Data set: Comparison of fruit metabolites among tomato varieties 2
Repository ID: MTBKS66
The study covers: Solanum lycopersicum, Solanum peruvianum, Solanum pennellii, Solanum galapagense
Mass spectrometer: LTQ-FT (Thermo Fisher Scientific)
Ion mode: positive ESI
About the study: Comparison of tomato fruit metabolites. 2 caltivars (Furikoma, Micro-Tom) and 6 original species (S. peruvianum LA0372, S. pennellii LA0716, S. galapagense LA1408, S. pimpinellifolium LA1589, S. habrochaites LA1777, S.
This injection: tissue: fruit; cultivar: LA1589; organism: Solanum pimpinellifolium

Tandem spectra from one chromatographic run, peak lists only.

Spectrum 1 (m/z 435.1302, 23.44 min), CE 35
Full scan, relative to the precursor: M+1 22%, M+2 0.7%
[273.070,999].

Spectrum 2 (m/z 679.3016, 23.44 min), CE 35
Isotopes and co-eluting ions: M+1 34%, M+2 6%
[401.232,50];[464.279,191];[490.171,135];[508.100,88];[522.104,338];[603.215,45];[611.108,51];[629.243,143];[643.129,64];[647.274,999].

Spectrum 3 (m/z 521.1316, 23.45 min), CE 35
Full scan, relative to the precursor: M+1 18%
[153.105,43];[273.042,999];[297.167,58];[315.028,75];[339.123,50];[381.144,81];[485.022,79];[503.046,130].

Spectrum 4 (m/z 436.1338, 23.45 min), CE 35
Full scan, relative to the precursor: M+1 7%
[273.175,487];[274.117,999].

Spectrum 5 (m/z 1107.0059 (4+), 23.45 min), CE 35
[1046.369,53];[1070.056,174];[1071.648,108];[1073.577,43];[1074.423,222];[1078.755,207];[1348.147,40];[1375.146,40];[1381.268,44];[1383.542,43];[1388.011,63];[1394.385,106];[1400.075,187];[1419.791,95];[1431.738,50];[1432.392,70];[1437.879,999].

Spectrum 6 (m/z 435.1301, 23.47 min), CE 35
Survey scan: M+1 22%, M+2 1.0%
[273.125,999].

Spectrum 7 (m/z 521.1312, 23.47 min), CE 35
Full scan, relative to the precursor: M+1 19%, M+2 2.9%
[153.040,43];[273.126,999];[297.156,55];[315.122,91];[339.078,49];[381.124,68];[485.060,77];[503.008,125].

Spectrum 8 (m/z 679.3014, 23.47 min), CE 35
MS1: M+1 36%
[401.251,54];[464.258,158];[490.125,151];[508.008,82];[522.174,305];[603.253,42];[611.266,61];[629.217,119];[643.167,76];[647.193,999].

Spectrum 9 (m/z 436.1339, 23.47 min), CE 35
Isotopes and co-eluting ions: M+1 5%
[273.075,393];[274.097,999].

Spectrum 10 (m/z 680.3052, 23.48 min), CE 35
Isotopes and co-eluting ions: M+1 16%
[464.200,53];[465.212,117];[491.137,118];[509.062,65];[522.254,73];[523.148,227];[612.250,62];[630.171,120];[644.208,73];[648.160,999].

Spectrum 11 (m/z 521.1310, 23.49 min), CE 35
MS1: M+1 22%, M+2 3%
[273.123,999];[297.126,44];[315.052,85];[339.227,45];[381.124,70];[485.028,73];[503.105,126].

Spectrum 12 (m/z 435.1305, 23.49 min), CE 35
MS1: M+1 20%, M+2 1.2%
[273.129,999].

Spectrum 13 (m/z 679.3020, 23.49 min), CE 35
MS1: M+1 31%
[401.198,52];[464.279,173];[490.161,161];[508.146,95];[522.167,345];[611.160,54];[629.170,130];[643.143,67];[647.250,999].

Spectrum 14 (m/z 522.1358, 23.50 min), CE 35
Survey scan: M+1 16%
[153.003,60];[273.136,901];[274.131,999];[298.115,63];[315.054,68];[316.156,114];[340.153,58];[382.065,103];[486.143,123];[504.055,235].

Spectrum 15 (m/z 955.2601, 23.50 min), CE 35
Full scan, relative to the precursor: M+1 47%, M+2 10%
[268.253,224];[287.353,114];[499.301,140];[576.279,141];[581.141,187];[599.216,130];[600.545,242];[612.354,161];[613.346,177];[629.492,118];[630.434,224];[636.243,225];[653.361,129];[687.111,204];[688.296,297];[707.113,378];[754.744,153];[772.236,117];[774.243,138];[775.104,122];[786.071,157];[792.175,666];[793.292,216];[850.371,981];[851.133,189];[855.329,136];[873.371,216];[876.133,555];[904.048,171];[909.400,300];[922.357,999];[928.410,109];[929.060,362];[931.675,345];[936.280,311];[937.476,172].

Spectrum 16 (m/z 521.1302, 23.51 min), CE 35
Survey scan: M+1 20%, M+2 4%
[153.105,42];[273.086,999];[297.143,49];[315.111,80];[339.091,57];[381.124,74];[485.048,69];[503.099,131].

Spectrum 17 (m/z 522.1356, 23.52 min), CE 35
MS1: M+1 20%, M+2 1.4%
[152.994,48];[273.131,742];[274.132,999];[298.232,64];[315.126,48];[316.082,95];[340.213,73];[382.055,101];[486.110,121];[504.049,220].

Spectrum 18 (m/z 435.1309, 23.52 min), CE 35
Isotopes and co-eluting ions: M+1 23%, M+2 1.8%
[273.104,999].

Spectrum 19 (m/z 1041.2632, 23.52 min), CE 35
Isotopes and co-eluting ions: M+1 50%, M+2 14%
[576.366,292];[750.997,501];[879.344,662];[901.482,702];[966.549,382];[979.557,654];[980.310,243];[1023.381,999].

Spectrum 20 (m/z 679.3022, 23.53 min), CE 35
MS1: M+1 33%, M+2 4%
[401.244,51];[464.205,146];[490.246,142];[508.106,94];[522.215,338];[603.158,44];[611.211,53];[629.106,134];[643.143,59];[647.209,999].

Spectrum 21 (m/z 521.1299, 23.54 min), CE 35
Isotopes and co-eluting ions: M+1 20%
[153.009,41];[273.056,999];[297.094,55];[315.192,94];[339.199,41];[381.187,82];[485.037,78];[503.000,138].

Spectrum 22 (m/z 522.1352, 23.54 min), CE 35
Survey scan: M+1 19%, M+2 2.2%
[153.027,61];[273.141,957];[274.152,999];[298.244,78];[315.071,67];[316.114,108];[340.213,70];[381.256,52];[382.102,115];[486.100,130];[503.167,66];[504.099,225].

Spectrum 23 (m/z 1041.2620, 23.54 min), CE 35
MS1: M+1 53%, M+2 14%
[486.001,114];[521.126,108];[775.238,262];[824.468,333];[825.786,134];[852.550,88];[879.216,999];[955.160,55];[1023.121,232].

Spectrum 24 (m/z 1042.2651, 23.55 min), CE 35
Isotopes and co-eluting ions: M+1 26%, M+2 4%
[345.398,418];[403.854,176];[705.025,586];[760.966,777];[1023.655,267];[1024.434,297];[1025.763,999].

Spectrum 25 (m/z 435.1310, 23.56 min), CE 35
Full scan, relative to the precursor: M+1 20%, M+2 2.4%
[273.122,999].

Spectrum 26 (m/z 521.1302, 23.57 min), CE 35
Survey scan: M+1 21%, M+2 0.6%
[273.071,999];[297.086,54];[315.176,87];[339.096,43];[381.083,74];[484.976,72];[503.022,134].

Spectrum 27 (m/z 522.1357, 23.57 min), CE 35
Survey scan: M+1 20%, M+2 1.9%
[153.076,49];[273.067,723];[274.058,999];[298.177,61];[316.143,96];[340.149,49];[382.133,102];[486.036,105];[504.112,233].

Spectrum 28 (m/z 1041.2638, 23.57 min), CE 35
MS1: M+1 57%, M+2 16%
[521.222,289];[561.326,420];[630.573,416];[686.329,999];[717.354,510];[760.133,819];[787.429,257];[793.399,752];[943.188,616].

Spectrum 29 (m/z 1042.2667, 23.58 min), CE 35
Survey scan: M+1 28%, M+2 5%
[521.744,717];[607.241,79];[704.446,317];[818.960,999];[830.691,79];[880.141,273];[913.034,278];[985.858,333];[1024.037,348].

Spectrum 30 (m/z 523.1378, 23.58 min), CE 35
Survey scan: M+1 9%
[273.089,835];[274.089,582];[275.036,999];[299.193,42];[315.159,81];[316.101,62];[317.169,97];[341.124,64];[383.256,111];[487.053,174];[505.080,456].

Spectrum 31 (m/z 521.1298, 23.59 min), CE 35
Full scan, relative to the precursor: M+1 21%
[153.093,50];[273.049,999];[297.147,55];[315.075,92];[339.153,51];[381.168,79];[485.148,61];[503.110,144].

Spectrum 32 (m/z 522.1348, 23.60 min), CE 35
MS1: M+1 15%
[153.054,61];[273.065,737];[274.070,999];[298.153,61];[315.141,51];[316.198,114];[340.098,61];[382.146,103];[486.030,145];[503.984,236].

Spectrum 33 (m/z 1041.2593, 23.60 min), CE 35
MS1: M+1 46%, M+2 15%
[590.373,238];[607.400,424];[626.298,353];[716.317,331];[969.722,633];[990.288,320];[1005.549,999];[1009.441,334];[1013.120,456];[1022.705,313].

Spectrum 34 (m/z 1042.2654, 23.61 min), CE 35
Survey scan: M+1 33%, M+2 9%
[521.024,141];[522.387,82];[700.421,621];[701.677,642];[718.145,999];[735.506,351];[844.333,779];[860.458,439];[863.727,279];[864.394,305];[880.267,615];[997.400,223];[998.373,648];[1023.796,577];[1024.754,387].

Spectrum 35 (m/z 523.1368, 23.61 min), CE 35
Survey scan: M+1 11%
[153.061,79];[273.104,985];[274.080,835];[275.165,999];[297.240,51];[299.170,50];[315.091,60];[316.218,76];[317.195,116];[339.115,40];[341.214,91];[381.125,47];[383.151,194];[385.240,46];[442.355,92];[469.129,54];[487.195,178];[505.162,516].

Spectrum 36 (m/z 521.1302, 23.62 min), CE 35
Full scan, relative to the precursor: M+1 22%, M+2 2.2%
[153.093,45];[273.087,999];[297.119,49];[315.163,85];[339.130,50];[381.181,65];[485.096,75];[503.004,131].

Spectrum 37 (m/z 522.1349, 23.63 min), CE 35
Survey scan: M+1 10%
[153.150,46];[273.089,677];[274.084,999];[298.190,74];[315.092,54];[316.153,105];[340.198,59];[382.101,95];[486.079,129];[504.070,211].

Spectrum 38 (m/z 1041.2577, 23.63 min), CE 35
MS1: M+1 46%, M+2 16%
[352.334,999];[390.379,154];[435.919,126];[541.382,196];[611.715,204];[680.318,194];[716.355,108];[717.297,154];[739.868,268];[792.966,144];[793.665,295];[860.399,230];[861.536,80];[874.388,331];[879.085,285];[883.396,722];[900.912,222];[980.738,221];[1005.565,94];[1006.307,363];[1022.671,273].

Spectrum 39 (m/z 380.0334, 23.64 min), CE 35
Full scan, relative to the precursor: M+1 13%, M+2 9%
[311.971,999].

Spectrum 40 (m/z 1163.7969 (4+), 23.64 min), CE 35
[1107.584,127];[1119.945,43];[1126.475,50];[1128.559,83];[1130.814,186];[1131.636,40];[1135.387,236];[1400.132,77];[1419.324,45];[1431.748,90];[1437.887,247];[1470.350,179];[1475.414,218];[1476.280,999];[1502.123,65];[1507.833,106];[1513.517,443];[1514.376,101].
